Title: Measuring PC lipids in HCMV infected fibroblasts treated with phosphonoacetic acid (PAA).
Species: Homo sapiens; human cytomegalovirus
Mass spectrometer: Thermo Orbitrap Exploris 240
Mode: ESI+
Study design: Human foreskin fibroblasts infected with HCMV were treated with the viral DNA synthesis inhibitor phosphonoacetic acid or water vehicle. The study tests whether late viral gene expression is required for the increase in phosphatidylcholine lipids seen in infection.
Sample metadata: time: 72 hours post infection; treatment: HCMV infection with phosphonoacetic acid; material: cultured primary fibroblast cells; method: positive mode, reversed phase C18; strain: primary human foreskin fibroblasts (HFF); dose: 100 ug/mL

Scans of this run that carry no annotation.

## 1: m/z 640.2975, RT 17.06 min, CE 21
Mz=68.0721 i=12; Mz=87.0318 i=13; Mz=102.1277 i=100; Mz=103.1310 i=19; Mz=131.1409 i=13; Mz=145.8367 i=12

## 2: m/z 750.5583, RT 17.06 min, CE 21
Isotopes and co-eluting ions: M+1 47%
Mz=88.1120 i=100; Mz=750.5579 i=64

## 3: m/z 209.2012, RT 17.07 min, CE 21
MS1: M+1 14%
Mz=149.0233 i=5; Mz=167.0340 i=1; Mz=209.2010 i=100

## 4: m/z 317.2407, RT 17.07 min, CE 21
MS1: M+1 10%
Mz=81.8711 i=9; Mz=102.1277 i=100; Mz=105.1181 i=10; Mz=230.7924 i=10

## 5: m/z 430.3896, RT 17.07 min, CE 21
Mz=60.0809 i=16; Mz=64.9775 i=10; Mz=142.1036 i=5; Mz=158.9640 i=100; Mz=163.9931 i=5; Mz=208.2164 i=5; Mz=263.9832 i=6; Mz=374.8618 i=6; Mz=393.9164 i=5; Mz=430.3876 i=12

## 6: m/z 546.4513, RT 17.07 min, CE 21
Mz=101.1045 i=52; Mz=104.1171 i=50; Mz=126.1472 i=49; Mz=148.1128 i=50; Mz=156.1378 i=100; Mz=258.0320 i=57; Mz=510.8642 i=50; Mz=524.4517 i=58

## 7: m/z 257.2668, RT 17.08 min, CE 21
Mz=53.9435 i=1; Mz=100.9830 i=1; Mz=195.0125 i=2; Mz=196.0052 i=2; Mz=202.8428 i=1; Mz=257.2669 i=100

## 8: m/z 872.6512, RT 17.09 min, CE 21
Mz=184.1503 i=18; Mz=209.2012 i=100; Mz=210.2046 i=20; Mz=260.1384 i=19; Mz=263.9126 i=18; Mz=355.0353 i=18

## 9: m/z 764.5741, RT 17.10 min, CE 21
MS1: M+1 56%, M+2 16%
Mz=102.1277 i=100; Mz=764.5740 i=37

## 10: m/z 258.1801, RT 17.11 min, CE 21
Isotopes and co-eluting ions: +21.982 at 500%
Mz=79.9148 i=4; Mz=86.0452 i=4; Mz=92.0422 i=3; Mz=157.8875 i=4; Mz=196.0054 i=12; Mz=258.1789 i=100

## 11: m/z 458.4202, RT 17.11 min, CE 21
Mz=90.8640 i=97; Mz=104.0998 i=98; Mz=165.2075 i=94; Mz=376.6773 i=100; Mz=403.6810 i=100

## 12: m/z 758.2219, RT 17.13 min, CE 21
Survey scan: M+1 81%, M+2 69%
Mz=221.0843 i=9; Mz=281.0518 i=13; Mz=299.0616 i=35; Mz=341.0182 i=12; Mz=355.0711 i=17; Mz=359.0287 i=22; Mz=415.0376 i=15; Mz=429.0888 i=15; Mz=503.1078 i=14; Mz=758.2215 i=100

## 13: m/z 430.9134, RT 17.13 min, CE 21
Mz=60.0808 i=13; Mz=64.9775 i=17; Mz=72.1054 i=4; Mz=73.0491 i=5; Mz=158.9640 i=100; Mz=194.2349 i=4; Mz=248.0477 i=4; Mz=257.1050 i=4; Mz=315.8865 i=5; Mz=430.9138 i=24

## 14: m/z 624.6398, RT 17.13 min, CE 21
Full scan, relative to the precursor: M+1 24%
Mz=78.1090 i=18; Mz=88.1120 i=100; Mz=110.8942 i=20; Mz=118.1239 i=15; Mz=209.0967 i=16; Mz=237.8567 i=16; Mz=471.8893 i=17; Mz=513.2562 i=27; Mz=566.5673 i=18; Mz=569.3184 i=28

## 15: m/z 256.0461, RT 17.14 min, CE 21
Mz=125.1072 i=9; Mz=194.0092 i=69; Mz=256.0460 i=100

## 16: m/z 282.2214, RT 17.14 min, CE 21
Mz=57.5097 i=4; Mz=59.2149 i=4; Mz=88.7001 i=3; Mz=96.4651 i=3; Mz=106.7722 i=4; Mz=125.7502 i=4; Mz=184.9656 i=4; Mz=271.6815 i=4; Mz=282.2218 i=100

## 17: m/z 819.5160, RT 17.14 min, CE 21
Mz=102.1281 i=72; Mz=156.1747 i=96; Mz=202.0888 i=100; Mz=555.5299 i=58; Mz=668.3057 i=67; Mz=733.6593 i=55

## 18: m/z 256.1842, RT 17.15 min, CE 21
Mz=88.0757 i=1; Mz=125.1074 i=1; Mz=194.0091 i=4; Mz=256.1840 i=100

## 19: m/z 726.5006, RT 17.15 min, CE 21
Mz=90.9090 i=16; Mz=102.1276 i=100; Mz=179.9750 i=15; Mz=244.0131 i=16; Mz=278.2491 i=15; Mz=432.0527 i=16

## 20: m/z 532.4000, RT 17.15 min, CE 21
Mz=69.9198 i=31; Mz=142.1225 i=100; Mz=289.2071 i=30; Mz=348.6971 i=28; Mz=366.2420 i=33; Mz=380.0361 i=30; Mz=532.3928 i=32

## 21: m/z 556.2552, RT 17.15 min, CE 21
Mz=89.0597 i=45; Mz=93.9019 i=22; Mz=103.8586 i=21; Mz=133.0859 i=27; Mz=149.0231 i=58; Mz=371.2281 i=27; Mz=422.9482 i=24; Mz=463.0438 i=23; Mz=556.2542 i=100

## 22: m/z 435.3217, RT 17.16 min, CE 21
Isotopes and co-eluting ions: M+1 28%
Mz=74.0843 i=32; Mz=81.9241 i=26; Mz=112.8713 i=26; Mz=123.0645 i=26; Mz=199.1738 i=27; Mz=202.0889 i=45; Mz=243.9868 i=31; Mz=435.3257 i=100

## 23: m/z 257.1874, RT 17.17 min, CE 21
Mz=96.9463 i=1; Mz=126.0925 i=1; Mz=195.0127 i=2; Mz=196.0055 i=1; Mz=257.1875 i=100

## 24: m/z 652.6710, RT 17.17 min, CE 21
Mz=84.9469 i=6; Mz=88.1121 i=100; Mz=91.9235 i=6; Mz=98.9969 i=7; Mz=115.9287 i=6; Mz=190.0141 i=7; Mz=229.2759 i=6; Mz=565.5646 i=17; Mz=652.6705 i=34

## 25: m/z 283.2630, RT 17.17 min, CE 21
Mz=89.0598 i=9; Mz=283.2629 i=100

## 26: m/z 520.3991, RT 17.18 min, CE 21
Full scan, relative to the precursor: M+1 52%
Mz=65.9476 i=49; Mz=102.1277 i=100; Mz=293.1295 i=52; Mz=342.1940 i=53; Mz=383.9856 i=52

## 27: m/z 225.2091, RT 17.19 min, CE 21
Mz=88.1121 i=16; Mz=100.1120 i=64; Mz=102.1277 i=100; Mz=143.1179 i=7

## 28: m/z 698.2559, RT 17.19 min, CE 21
Mz=102.1279 i=22; Mz=127.0296 i=18; Mz=145.0626 i=20; Mz=146.8501 i=16; Mz=221.0844 i=40; Mz=295.1034 i=37; Mz=369.1230 i=34; Mz=510.3953 i=19; Mz=698.2534 i=100

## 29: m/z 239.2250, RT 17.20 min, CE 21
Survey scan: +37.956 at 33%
Mz=58.9714 i=7; Mz=89.0597 i=12; Mz=100.0828 i=7; Mz=102.1277 i=100

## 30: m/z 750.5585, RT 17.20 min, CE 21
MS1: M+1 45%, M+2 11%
Mz=88.1121 i=100; Mz=89.1154 i=37; Mz=94.9659 i=20; Mz=186.8409 i=21; Mz=287.0640 i=21; Mz=319.3708 i=18; Mz=352.3924 i=17; Mz=383.3229 i=21; Mz=396.8404 i=22
